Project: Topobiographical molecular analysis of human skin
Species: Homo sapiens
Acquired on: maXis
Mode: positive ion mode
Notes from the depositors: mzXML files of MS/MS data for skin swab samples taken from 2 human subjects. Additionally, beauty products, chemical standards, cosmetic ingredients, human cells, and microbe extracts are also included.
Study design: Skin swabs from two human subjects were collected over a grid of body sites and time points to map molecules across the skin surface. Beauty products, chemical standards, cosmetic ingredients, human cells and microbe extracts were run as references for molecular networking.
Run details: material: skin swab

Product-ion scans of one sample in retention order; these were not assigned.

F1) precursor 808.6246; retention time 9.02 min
109.0990, 3 | 151.0994, 4 | 171.1382, 56 | 172.1414, 9 | 177.1111, 4 | 227.1987, 3 | 239.1473, 4 | 309.2787, 83 | 310.2805, 30 | 311.2873, 6 | 515.3980, 4 | 597.4668, 5 | 791.5889, 23 | 792.5922, 16 | 793.6016, 3 | 808.6165, 100

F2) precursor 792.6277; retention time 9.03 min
171.1388, 28 | 227.1978, 12 | 228.2005, 9 | 239.1559, 8 | 251.0419, 8 | 255.2344, 12 | 265.1647, 9 | 266.2568, 7 | 271.1976, 8 | 309.2802, 29 | 310.2814, 9 | 325.2730, 7 | 397.2295, 7 | 487.3198, 8 | 500.3307, 8 | 521.4487, 7 | 523.3497, 7 | 619.0335, 8 | 655.4830, 9 | 661.9263, 9 | 674.1458, 8 | 676.1083, 8 | 683.7866, 8 | 689.1571, 9 | 723.4675, 7 | 725.5196, 8 | 736.9575, 8 | 740.1669, 7 | 747.5609, 11 | 783.5420, 7 | 788.8378, 8 | 789.5696, 12 | 789.9047, 8 | 790.0053, 8 | 790.5757, 15 | 792.6214, 100

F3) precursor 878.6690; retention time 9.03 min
98.1099, 9 | 111.1221, 10 | 199.1384, 10 | 199.1710, 100 | 200.1806, 9 | 227.2016, 12 | 255.2348, 13 | 265.2515, 16 | 279.2319, 9 | 283.1693, 12 | 283.2646, 16 | 307.2618, 33 | 308.2715, 20 | 309.1943, 9 | 309.2820, 34 | 441.2771, 10 | 581.3398, 9 | 711.4656, 10 | 715.9752, 19 | 716.0565, 9 | 716.4758, 26 | 717.5029, 10 | 718.4454, 22 | 718.9573, 21 | 729.4637, 9 | 857.0992, 10 | 859.6214, 14 | 860.6068, 14 | 861.6367, 22 | 862.6328, 13 | 875.1411, 14 | 875.5994, 16 | 876.1409, 14 | 876.6132, 14 | 877.1024, 28 | 878.6572, 76

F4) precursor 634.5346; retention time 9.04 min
133.0886, 14 | 171.1378, 25 | 192.9448, 7 | 195.1234, 12 | 199.1689, 19 | 213.1868, 7 | 215.1740, 8 | 217.1500, 7 | 227.2002, 77 | 227.2552, 7 | 228.2050, 11 | 239.1540, 7 | 240.1499, 8 | 247.2463, 11 | 255.2331, 30 | 257.2315, 8 | 273.2049, 11 | 283.2637, 37 | 299.2559, 9 | 302.2348, 8 | 309.2766, 18 | 327.2048, 7 | 328.7638, 9 | 386.2665, 8 | 389.2910, 8 | 530.3497, 7 | 530.6564, 8 | 553.3865, 7 | 571.4678, 9 | 588.4308, 7 | 589.4694, 25 | 595.3475, 8 | 628.3277, 8 | 628.4374, 8 | 631.4288, 7 | 634.5274, 100

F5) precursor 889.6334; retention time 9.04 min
158.9393, 2 | 227.1968, 4 | 228.2047, 5 | 229.2079, 2 | 241.2109, 3 | 255.2319, 3 | 256.2331, 5 | 261.2263, 2 | 284.2842, 2 | 309.2115, 2 | 309.2733, 4 | 311.2987, 3 | 328.9225, 2 | 389.2772, 2 | 421.3925, 2 | 450.3651, 2 | 609.5526, 2 | 614.3379, 2 | 661.4152, 4 | 662.4188, 2 | 689.4471, 6 | 718.6142, 2 | 726.4487, 2 | 729.9843, 2 | 730.4893, 2 | 737.5833, 2 | 868.6519, 2 | 881.0994, 2 | 885.6282, 3 | 885.6687, 5 | 886.6146, 3 | 886.6762, 5 | 886.8272, 2 | 887.6199, 4 | 887.6986, 2 | 889.6222, 100

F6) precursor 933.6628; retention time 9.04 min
135.1147, 3 | 227.2007, 6 | 248.2460, 4 | 255.2344, 4 | 256.2371, 4 | 291.2757, 3 | 309.2759, 9 | 312.3027, 7 | 383.1703, 3 | 509.3224, 4 | 525.2957, 4 | 705.4420, 6 | 733.4734, 5 | 736.4552, 3 | 770.4937, 4 | 771.9789, 3 | 774.0263, 5 | 782.0212, 3 | 785.5184, 4 | 808.1686, 4 | 811.4841, 3 | 827.9171, 4 | 846.6161, 4 | 896.8256, 4 | 912.6677, 4 | 913.6804, 4 | 915.1284, 4 | 919.6160, 3 | 929.1313, 6 | 929.6072, 3 | 929.6927, 6 | 930.1650, 5 | 930.6452, 3 | 931.1153, 3 | 931.6418, 5 | 933.6513, 100

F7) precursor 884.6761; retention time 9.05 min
95.0909, 11 | 109.1013, 13 | 123.1175, 11 | 133.0868, 32 | 163.1425, 12 | 171.1200, 11 | 199.1686, 49 | 227.2004, 100 | 228.2029, 27 | 229.2040, 10 | 241.2226, 21 | 242.2203, 20 | 255.2310, 76 | 256.2363, 22 | 309.2788, 10 | 311.3001, 12 | 312.2992, 12 | 324.3018, 11 | 409.2982, 10 | 441.7657, 13 | 604.3801, 13 | 693.9562, 11 | 698.9985, 12 | 705.4787, 11 | 711.4749, 21 | 727.4547, 14 | 737.9976, 29 | 853.7958, 11 | 867.6346, 60 | 868.6432, 28 | 880.0989, 17 | 880.5862, 11 | 881.6396, 11 | 882.0734, 19 | 882.5735, 10 | 884.6648, 97

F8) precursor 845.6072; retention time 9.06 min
121.1006, 3 | 227.1992, 4 | 228.2015, 3 | 229.2038, 2 | 240.1558, 2 | 245.2165, 2 | 255.2339, 4 | 283.1721, 2 | 284.2638, 2 | 307.2460, 2 | 309.2805, 3 | 310.2778, 4 | 311.2983, 2 | 336.2314, 3 | 352.8701, 2 | 409.2775, 2 | 433.3189, 3 | 469.1978, 2 | 523.7172, 2 | 617.3830, 3 | 619.4034, 3 | 645.4177, 4 | 646.4180, 4 | 686.4758, 3 | 749.5441, 2 | 762.5356, 2 | 770.9807, 2 | 802.9424, 2 | 828.0934, 2 | 834.6341, 3 | 841.5255, 3 | 841.6054, 8 | 842.6171, 2 | 843.0630, 4 | 843.5966, 3 | 845.5975, 100

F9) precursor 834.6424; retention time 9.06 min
91.0555, 8 | 95.0850, 8 | 107.0859, 8 | 109.1019, 19 | 133.0957, 9 | 137.0929, 8 | 145.0859, 9 | 199.1681, 100 | 203.1844, 9 | 227.1975, 16 | 228.2060, 14 | 233.1248, 9 | 255.2284, 20 | 271.2037, 10 | 307.2621, 93 | 308.2662, 17 | 309.2792, 27 | 371.3138, 9 | 479.2072, 8 | 625.7332, 9 | 634.9375, 10 | 635.4536, 8 | 635.9548, 9 | 667.4227, 10 | 672.4527, 9 | 674.9272, 9 | 675.4511, 9 | 679.9747, 9 | 794.1332, 12 | 805.0565, 8 | 817.5987, 28 | 818.6092, 19 | 831.5789, 30 | 832.0825, 13 | 832.5674, 31 | 833.0656, 14

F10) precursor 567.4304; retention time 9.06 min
133.0908, 6 | 183.1712, 6 | 227.2048, 6 | 229.2133, 5 | 243.2373, 7 | 255.2283, 11 | 260.9240, 6 | 263.1930, 7 | 309.2811, 10 | 502.4177, 6 | 523.4174, 8 | 525.8077, 7 | 562.3925, 7 | 565.9058, 6 | 567.4222, 100

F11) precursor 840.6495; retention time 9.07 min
123.1157, 4 | 135.1167, 4 | 163.0966, 4 | 171.1422, 5 | 186.1619, 4 | 189.1659, 4 | 199.1656, 12 | 213.1869, 11 | 227.1998, 100 | 228.2033, 15 | 230.2106, 5 | 239.1584, 4 | 241.2181, 12 | 255.2321, 30 | 256.2380, 9 | 257.1482, 5 | 269.2492, 6 | 308.2657, 4 | 309.2769, 9 | 310.2807, 8 | 370.3045, 4 | 415.3409, 4 | 553.3154, 4 | 559.3555, 7 | 617.3777, 5 | 667.4324, 6 | 685.9547, 7 | 728.1578, 4 | 734.7393, 4 | 805.0223, 4 | 823.6111, 6 | 824.6141, 7 | 825.6006, 6 | 836.6241, 4 | 837.6470, 4 | 838.6635, 7

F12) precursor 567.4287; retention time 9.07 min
199.1660, 7 | 227.2032, 14 | 255.2348, 8 | 277.1654, 7 | 283.2556, 7 | 297.3051, 7 | 311.2947, 7 | 346.3239, 6 | 389.2255, 7 | 567.4234, 100

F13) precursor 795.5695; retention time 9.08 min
133.0838, 2 | 135.1165, 2 | 177.1145, 2 | 178.1129, 3 | 199.1677, 6 | 200.1717, 5 | 201.1720, 2 | 227.1997, 5 | 241.2185, 7 | 247.2463, 3 | 255.2305, 6 | 265.1673, 2 | 265.2495, 3 | 266.2562, 4 | 283.1786, 3 | 309.2769, 33 | 310.2812, 11 | 353.2958, 3 | 537.4923, 2 | 547.4386, 2 | 593.3884, 2 | 609.3650, 2 | 616.3935, 2 | 725.5135, 3 | 776.5621, 3 | 791.6166, 3 | 791.8598, 2 | 792.6093, 5 | 792.7496, 2 | 792.8383, 2 | 793.0006, 3 | 793.5035, 2 | 793.5839, 14 | 795.5590, 100

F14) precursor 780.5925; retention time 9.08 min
127.0753, 6 | 133.0869, 7 | 143.1056, 51 | 144.1113, 6 | 151.0916, 7 | 171.1374, 55 | 172.1450, 10 | 199.1690, 9 | 227.2007, 100 | 228.2068, 14 | 251.1673, 6 | 283.2567, 9 | 309.2809, 15 | 309.3334, 5 | 310.3063, 7 | 311.2877, 8 | 323.7680, 6 | 327.1994, 7 | 341.9276, 7 | 371.3117, 5 | 398.2715, 6 | 445.3365, 5 | 495.4276, 5 | 505.1082, 6 | 531.3932, 10 | 550.4850, 6 | 555.9421, 6 | 674.7742, 5 | 751.4967, 6 | 764.5315, 6 | 764.8539, 5 | 765.5679, 7 | 765.5854, 10 | 773.7540, 8 | 777.0259, 7 | 778.5859, 6

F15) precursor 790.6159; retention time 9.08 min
95.0850, 10 | 109.1056, 9 | 123.1151, 13 | 133.0884, 13 | 173.1543, 8 | 199.1688, 100 | 200.1724, 10 | 221.1405, 10 | 233.1398, 8 | 239.1490, 13 | 263.1574, 8 | 283.2589, 11 | 284.8069, 11 | 295.6893, 9 | 303.2652, 8 | 307.2640, 39 | 309.2764, 43 | 310.2807, 14 | 311.2922, 15 | 327.2006, 8 | 371.3126, 14 | 372.3197, 10 | 389.3261, 8 | 405.2795, 8 | 590.9122, 8 | 591.4125, 12 | 599.0195, 10 | 637.4044, 9 | 753.0344, 8 | 767.1980, 10 | 773.5722, 20 | 774.5751, 19 | 786.5446, 11 | 786.8682, 11 | 787.5511, 59 | 788.5576, 36

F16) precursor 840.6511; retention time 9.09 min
119.0812, 5 | 147.1262, 4 | 175.1484, 4 | 187.0963, 4 | 195.1297, 5 | 199.1687, 8 | 200.1707, 11 | 213.1851, 7 | 227.2002, 100 | 228.2058, 17 | 241.2169, 24 | 255.2314, 47 | 256.2342, 7 | 283.2641, 5 | 309.2800, 10 | 310.2715, 4 | 311.3019, 6 | 317.1451, 5 | 367.9404, 4 | 372.3199, 4 | 559.3501, 5 | 667.4433, 9 | 669.9802, 4 | 789.5348, 5 | 793.5621, 4 | 819.6423, 4 | 823.6090, 19 | 824.6174, 7 | 836.0734, 8 | 837.5260, 7 | 837.5871, 9 | 838.6194, 6 | 838.9132, 7

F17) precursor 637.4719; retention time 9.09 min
107.9633, 8 | 109.0983, 7 | 133.0876, 9 | 173.1021, 6 | 175.1379, 7 | 177.1147, 15 | 183.1766, 7 | 189.1169, 10 | 195.1244, 8 | 227.2007, 14 | 228.1911, 7 | 241.1489, 8 | 255.2341, 13 | 283.2625, 6 | 303.1824, 8 | 309.2809, 21 | 310.2808, 7 | 349.2660, 7 | 362.8946, 8 | 385.3130, 7 | 414.8025, 9 | 445.8531, 9 | 449.7742, 6 | 493.2664, 8 | 493.3535, 6 | 500.3611, 6 | 525.2838, 7 | 587.4111, 10 | 592.4303, 8 | 628.9403, 8 | 634.5076, 5 | 635.5089, 7 | 637.4681, 100

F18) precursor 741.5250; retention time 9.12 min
111.1179, 26 | 115.0736, 28 | 133.0876, 41 | 141.1216, 28 | 143.1083, 52 | 157.1872, 26 | 171.1359, 26 | 175.1355, 27 | 181.1161, 27 | 195.1271, 30 | 199.1702, 100 | 221.1380, 28 | 227.1986, 79 | 228.2047, 60 | 235.0963, 27 | 259.9106, 29 | 265.1693, 29 | 271.1779, 27 | 283.1658, 38 | 283.2678, 41 | 309.2781, 73 | 310.2826, 49 | 317.7299, 29 | 327.2063, 44 | 361.9438, 27 | 438.7956, 30 | 442.8027, 28 | 468.7981, 27 | 541.3223, 28 | 583.9016, 29 | 675.4626, 37 | 679.9499, 30 | 722.5449, 43 | 729.5566, 34 | 738.5748, 59 | 739.5770, 96

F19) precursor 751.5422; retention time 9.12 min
133.0888, 3 | 149.1305, 2 | 177.1093, 4 | 181.1565, 2 | 185.1601, 4 | 195.1205, 2 | 199.1708, 8 | 200.1688, 2 | 213.1841, 3 | 227.2032, 9 | 242.2178, 3 | 255.2347, 3 | 257.1394, 2 | 263.2330, 3 | 283.2625, 3 | 309.2801, 18 | 310.2845, 5 | 311.2916, 3 | 331.1984, 2 | 340.8964, 3 | 371.3206, 9 | 372.3248, 7 | 390.3179, 2 | 445.8709, 2 | 471.2917, 4 | 511.2543, 2 | 546.8806, 4 | 547.8939, 2 | 549.8585, 4 | 579.3817, 3 | 625.8890, 2 | 626.7199, 2 | 711.3567, 2 | 744.8264, 3 | 747.5823, 6 | 751.5363, 100

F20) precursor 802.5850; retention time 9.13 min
133.0865, 4 | 135.1218, 4 | 151.1007, 4 | 205.1935, 5 | 213.2306, 5 | 227.1994, 11 | 228.2068, 14 | 233.1679, 4 | 239.1530, 4 | 255.2340, 8 | 256.2391, 5 | 283.2632, 4 | 296.2888, 4 | 297.2897, 4 | 309.2840, 9 | 310.2771, 13 | 365.3335, 4 | 483.2907, 4 | 488.3257, 4 | 498.8602, 4 | 543.8828, 5 | 573.3643, 6 | 601.4020, 8 | 602.3994, 7 | 629.4404, 4 | 643.4489, 4 | 650.4374, 4 | 650.9344, 5 | 652.4418, 5 | 678.4376, 4 | 688.7819, 6 | 798.6309, 22 | 799.5841, 6 | 799.6248, 7 | 800.6278, 6 | 802.5763, 100

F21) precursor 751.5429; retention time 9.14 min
97.1022, 3 | 133.0840, 3 | 169.1570, 3 | 176.1051, 3 | 177.1170, 3 | 213.1844, 9 | 227.2004, 19 | 228.2055, 6 | 237.1279, 3 | 241.2177, 12 | 242.2138, 3 | 243.2222, 3 | 255.2335, 6 | 265.2586, 3 | 271.2339, 3 | 308.2638, 4 | 308.3417, 3 | 309.2774, 5 | 366.1506, 3 | 412.8051, 3 | 543.3538, 3 | 546.8955, 3 | 647.0844, 3 | 744.7551, 3 | 747.5740, 5 | 748.1661, 5 | 748.5041, 7 | 748.5843, 4 | 749.0001, 3 | 749.4861, 4 | 749.5646, 4 | 749.8729, 3 | 751.5336, 100

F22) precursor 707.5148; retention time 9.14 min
93.0700, 8 | 121.0986, 14 | 133.0872, 11 | 178.1080, 8 | 227.1951, 10 | 251.0481, 7 | 256.2313, 7 | 265.2552, 8 | 274.1884, 7 | 283.1782, 9 | 283.2608, 9 | 299.2526, 7 | 307.2709, 12 | 309.2784, 30 | 311.2899, 11 | 325.2729, 10 | 327.2049, 9 | 344.2372, 7 | 365.1375, 8 | 371.2305, 8 | 371.3162, 12 | 383.1470, 7 | 388.2463, 8 | 425.2623, 8 | 467.8730, 7 | 586.4360, 7 | 592.9150, 7 | 598.1548, 7 | 622.0395, 7 | 635.4075, 7 | 663.7482, 7 | 681.7914, 8 | 697.7955, 7 | 705.4823, 12 | 707.5096, 100

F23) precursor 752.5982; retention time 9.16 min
227.2004, 100 | 228.2050, 14 | 255.2330, 4 | 752.5877, 75

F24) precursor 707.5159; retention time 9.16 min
133.0845, 9 | 149.1322, 9 | 161.1318, 8 | 171.1364, 8 | 178.1131, 11 | 182.0805, 7 | 195.1260, 10 | 199.1707, 8 | 227.2074, 16 | 241.2171, 21 | 254.2840, 7 | 263.2416, 8 | 283.1729, 15 | 283.2686, 21 | 289.2467, 9 | 309.2792, 32 | 327.0680, 8 | 371.2285, 9 | 371.3189, 12 | 372.3278, 9 | 377.8222, 8 | 389.3084, 7 | 411.3963, 7 | 435.2168, 8 | 467.8555, 7 | 505.3189, 8 | 507.7755, 9 | 573.3370, 8 | 578.7720, 8 | 687.5290, 7 | 698.5042, 9 | 704.4280, 7 | 705.7901, 9 | 707.5067, 100

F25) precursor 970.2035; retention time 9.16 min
131.0671, 9 | 133.0851, 26 | 134.0859, 7 | 159.1123, 6 | 177.1100, 12 | 177.1566, 5 | 185.1544, 5 | 188.0984, 10 | 191.1742, 6 | 199.1214, 5 | 201.1098, 5 | 221.1400, 8 | 227.2012, 5 | 232.1319, 5 | 255.2359, 11 | 265.2558, 10 | 291.2654, 7 | 309.2795, 100 | 310.2819, 21 | 311.2875, 7 | 327.2010, 5 | 333.1800, 5 | 342.1928, 6 | 349.1819, 6 | 437.2349, 6 | 702.4526, 7 | 781.4780, 5 | 828.5199, 5 | 885.5840, 5 | 916.9504, 5 | 922.0041, 6 | 966.6512, 7 | 967.1378, 5 | 968.1165, 7 | 968.1613, 8 | 968.6235, 6

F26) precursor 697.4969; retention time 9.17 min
121.1051, 7 | 133.0866, 16 | 171.1419, 14 | 175.1275, 6 | 177.1124, 22 | 199.1682, 15 | 219.1232, 7 | 227.1988, 25 | 228.1996, 9 | 239.1453, 17 | 243.1631, 8 | 265.2491, 8 | 283.1780, 12 | 291.7339, 7 | 302.7085, 7 | 309.2787, 21 | 311.2942, 15 | 327.2051, 13 | 468.3889, 7 | 511.9280, 6 | 546.8766, 7 | 631.4587, 8 | 675.4776, 7 | 694.5308, 8 | 694.9829, 6 | 695.5440, 8 | 695.8427, 6 | 697.4882, 100

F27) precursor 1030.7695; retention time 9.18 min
95.0841, 5 | 133.0851, 5 | 185.1490, 5 | 199.1677, 10 | 227.2003, 60 | 228.2079, 12 | 231.1228, 5 | 239.1403, 5 | 255.2318, 100 | 256.2366, 22 | 263.2320, 6 | 265.2616, 5 | 309.1800, 5 | 309.2752, 7 | 310.2857, 5 | 338.1045, 5 | 446.7312, 7 | 629.3646, 6 | 764.2173, 5 | 776.5560, 5 | 812.0503, 7 | 820.0184, 6 | 940.6750, 7 | 947.6494, 5 | 948.1660, 5 | 948.6692, 6 | 950.6420, 9 | 951.1532, 9 | 953.1241, 10 | 953.6210, 5 | 966.2125, 7 | 1013.7355, 5 | 1028.2505, 5 | 1028.7218, 6 | 1029.2142, 9 | 1030.7595, 99

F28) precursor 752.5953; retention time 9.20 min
199.1671, 15 | 213.1802, 4 | 227.2007, 97 | 228.2044, 15 | 255.2310, 15 | 265.2526, 4 | 283.2615, 6 | 309.2798, 7 | 310.2773, 4 | 327.2903, 6 | 569.9003, 4 | 571.3786, 4 | 750.5718, 5 | 752.5891, 100

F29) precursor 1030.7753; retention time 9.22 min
133.0854, 6 | 192.7900, 5 | 199.1727, 15 | 221.1377, 7 | 227.2008, 79 | 228.2019, 20 | 253.2197, 5 | 255.0421, 6 | 255.2323, 100 | 255.2676, 6 | 256.2357, 24 | 265.2517, 5 | 283.2663, 8 | 284.2654, 5 | 311.2905, 5 | 359.2795, 5 | 675.4152, 5 | 759.5084, 5 | 803.5287, 6 | 871.0947, 7 | 884.0518, 6 | 908.5836, 5 | 921.9027, 5 | 947.6837, 4 | 948.7079, 4 | 955.9558, 7 | 975.6406, 5 | 1006.1743, 5 | 1013.7242, 11 | 1014.7448, 5 | 1015.7452, 13 | 1025.6791, 5 | 1027.2633, 7 | 1027.7305, 5 | 1028.2085, 6

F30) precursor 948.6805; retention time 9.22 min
133.0862, 3 | 195.1213, 4 | 221.1850, 2 | 227.2020, 7 | 227.8008, 2 | 236.1733, 3 | 255.2312, 8 | 255.2676, 2 | 256.2335, 6 | 257.2336, 3 | 264.2101, 2 | 271.1612, 2 | 309.2781, 5 | 310.2715, 4 | 311.3054, 3 | 405.2174, 3 | 613.3499, 2 | 714.9409, 2 | 719.4508, 7 | 720.4478, 2 | 721.4490, 3 | 747.4843, 2 | 758.9606, 3 | 759.9742, 2 | 795.4338, 2 | 808.5749, 3 | 877.5554, 2 | 908.6374, 3 | 927.2709, 3 | 944.7211, 4 | 944.7297, 7 | 944.8254, 5 | 945.7111, 8 | 946.7167, 5 | 947.1670, 3 | 948.6666, 100

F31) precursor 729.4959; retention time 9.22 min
95.0870, 5 | 123.9416, 5 | 133.0725, 5 | 133.0885, 5 | 145.0812, 5 | 149.1322, 5 | 227.2011, 10 | 247.2415, 11 | 265.2513, 5 | 283.2606, 10 | 299.3279, 5 | 309.2792, 27 | 310.2831, 14 | 318.1868, 5 | 327.2890, 30 | 328.2937, 9 | 342.7445, 5 | 387.3023, 5 | 429.3304, 6 | 449.2683, 5 | 463.3465, 5 | 467.3737, 5 | 481.2681, 5 | 481.8615, 5 | 507.7976, 5 | 509.4521, 5 | 546.8824, 19 | 547.3840, 6 | 549.8692, 9 | 607.0659, 5 | 637.7864, 6 | 721.0085, 5 | 725.7944, 5 | 726.5093, 8 | 727.5414, 7 | 729.4915, 100

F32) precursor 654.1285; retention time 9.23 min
124.0785, 9 | 133.0857, 18 | 134.0973, 9 | 155.1002, 10 | 171.1381, 8 | 195.1216, 33 | 227.1954, 9 | 239.1475, 12 | 247.2435, 13 | 283.1718, 12 | 309.2777, 100 | 310.2876, 15 | 311.2893, 12 | 335.2952, 11 | 375.1795, 9 | 386.2193, 10 | 543.3885, 9 | 631.4522, 13 | 640.8578, 9 | 646.7958, 14 | 648.7935, 9 | 650.4462, 14 | 652.4680, 87

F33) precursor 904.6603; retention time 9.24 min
93.0718, 21 | 117.0912, 15 | 199.1661, 14 | 227.2010, 25 | 228.2052, 46 | 255.2342, 45 | 256.2315, 27 | 309.2790, 100 | 310.2838, 28 | 311.2897, 14 | 313.1144, 14 | 327.2043, 17 | 383.7771, 15 | 544.3821, 16 | 552.0676, 18 | 675.4347, 27 | 675.6680, 14 | 703.4528, 24 | 719.4875, 15 | 723.4660, 14 | 728.4155, 19 | 744.5043, 16 | 745.0012, 21 | 745.4268, 18 | 745.5120, 30 | 747.4769, 50 | 747.9838, 20 | 748.4760, 15 | 758.4650, 22 | 759.0205, 14 | 900.6839, 58 | 901.6855, 16 | 901.9377, 16 | 902.0714, 22 | 902.6170, 22 | 902.7047, 20

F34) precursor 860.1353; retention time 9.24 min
95.0855, 5 | 131.0695, 8 | 133.0855, 15 | 144.0795, 6 | 149.1314, 6 | 177.1148, 6 | 188.1038, 6 | 201.1180, 6 | 219.1219, 6 | 227.1984, 5 | 228.2012, 4 | 247.2430, 6 | 256.2563, 4 | 265.2527, 10 | 266.2531, 7 | 291.2701, 5 | 307.2600, 5 | 309.2787, 100 | 310.2832, 22 | 311.2840, 7 | 335.2930, 4 | 353.3081, 5 | 529.3238, 4 | 700.9667, 5 | 858.2576, 7 | 860.1256, 70

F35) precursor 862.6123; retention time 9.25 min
131.0703, 5 | 133.0853, 14 | 177.1104, 6 | 188.1039, 5 | 210.1159, 4 | 221.1396, 8 | 265.2527, 8 | 309.2783, 94 | 310.2792, 17 | 859.6183, 100 | 860.1229, 65 | 860.2837, 5 | 860.6209, 61 | 862.6011, 51

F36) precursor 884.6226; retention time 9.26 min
113.0559, 10 | 125.0966, 8 | 131.0664, 15 | 133.0851, 15 | 134.0904, 8 | 166.0911, 9 | 171.1485, 11 | 173.1518, 8 | 177.1137, 9 | 181.1587, 8 | 199.1213, 10 | 210.1120, 9 | 223.2507, 10 | 227.1988, 24 | 228.2031, 11 | 232.1302, 10 | 255.2321, 30 | 256.2361, 16 | 265.2564, 11 | 309.2799, 100 | 310.2797, 33 | 311.2932, 11 | 325.2689, 15 | 395.2699, 8 | 455.2213, 9 | 486.2970, 8 | 717.5853, 9 | 820.0293, 8 | 843.0781, 9 | 843.1741, 8 | 881.1239, 11 | 881.5637, 11 | 881.6371, 72 | 882.1382, 60 | 882.6401, 35 | 884.6205, 43

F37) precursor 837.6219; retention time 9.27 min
133.0875, 12 | 177.1101, 7 | 178.1153, 4 | 221.1383, 5 | 247.2416, 7 | 255.2327, 4 | 265.2512, 4 | 309.2787, 100 | 310.2821, 17 | 837.6098, 84

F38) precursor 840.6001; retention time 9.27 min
109.1019, 4 | 133.0861, 15 | 149.1304, 7 | 161.1387, 5 | 175.0985, 5 | 177.1104, 12 | 181.1588, 4 | 199.1287, 4 | 221.1414, 7 | 227.1956, 7 | 248.2505, 4 | 265.1678, 5 | 265.2551, 9 | 309.1914, 5 | 309.2781, 90 | 310.2814, 27 | 311.2847, 4 | 335.2982, 6 | 353.3033, 6 | 678.9678, 4 | 679.4614, 8 | 745.4209, 8 | 829.6038, 4 | 837.6099, 97 | 838.1097, 100 | 838.6118, 52

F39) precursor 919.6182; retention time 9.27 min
109.1046, 4 | 133.0931, 4 | 175.9865, 4 | 195.1214, 4 | 227.1899, 6 | 239.1525, 5 | 247.9319, 4 | 248.9129, 7 | 250.9109, 6 | 292.9167, 4 | 309.2770, 8 | 310.2816, 5 | 311.2906, 6 | 321.9274, 8 | 341.9378, 6 | 342.9176, 4 | 389.9519, 4 | 431.9403, 4 | 440.2623, 5 | 453.9542, 7 | 543.9623, 6 | 565.9650, 5 | 592.4595, 4 | 657.9719, 5 | 677.9812, 12 | 678.9645, 5 | 692.9192, 4 | 737.5936, 4 | 789.9998, 9 | 790.9937, 7 | 819.2270, 4 | 838.1223, 4 | 840.0792, 5 | 840.6099, 9 | 842.5709, 7 | 919.6115, 100

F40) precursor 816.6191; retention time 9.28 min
133.0859, 14 | 134.0904, 4 | 177.1098, 4 | 199.1231, 4 | 221.1349, 4 | 247.2450, 4 | 265.2526, 10 | 266.2662, 5 | 283.2635, 5 | 309.2790, 100 | 310.2813, 27 | 311.2838, 4 | 657.4622, 4 | 813.9057, 5
